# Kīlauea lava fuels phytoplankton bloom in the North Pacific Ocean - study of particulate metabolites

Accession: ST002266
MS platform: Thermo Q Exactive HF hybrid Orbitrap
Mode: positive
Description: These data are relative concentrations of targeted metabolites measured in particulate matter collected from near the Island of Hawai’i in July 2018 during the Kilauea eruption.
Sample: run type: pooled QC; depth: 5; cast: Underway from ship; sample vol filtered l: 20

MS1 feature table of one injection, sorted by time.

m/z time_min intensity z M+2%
111.521 3.15 3.5e4 - -
99.014 3.15 7.8e4 - -
141.983 3.17 6.6e4 - -
263.926 3.17 4.0e4 - -
214.063 3.18 3.7e4 - -
165.046 3.18 3.2e4 - -
149.023 3.19 3.7e5 - -
439.102 3.19 4.1e4 - -
214.115 3.19 4.0e4 - -
216.096 3.21 1.3e5 - -
111.521 3.23 3.7e4 - -
157.086 3.24 4.8e4 - -
99.014 3.27 7.8e4 - -
157.086 3.27 4.6e4 - -
111.522 3.27 3.6e4 - -
148.018 3.28 4.0e5 - -
334.140 3.29 3.9e4 - -
157.086 3.30 4.5e4 - -
214.064 3.30 3.8e4 - -
141.983 3.32 6.7e4 - -
111.522 3.35 4.4e4 - -
119.086 3.37 3.3e4 - -
216.096 3.39 1.1e5 - -
157.086 3.39 5.1e4 - -
99.014 3.39 7.3e4 - -
176.013 3.40 2.2e5 - -
171.101 3.40 3.3e4 - -
111.522 3.41 4.0e4 - -
214.115 3.41 5.2e4 - -
216.096 3.44 1.3e5 - -
171.101 3.46 3.4e4 - -
416.228 3.46 3.4e4 - -
99.014 3.49 7.2e4 - -
157.086 3.49 3.9e4 - -
141.983 3.50 6.2e4 - -
216.096 3.50 1.4e5 - -
111.522 3.52 4.1e4 - -
188.563 3.53 1.4e5 - -
157.086 3.53 4.4e4 - -
222.630 3.55 4.0e4 - -
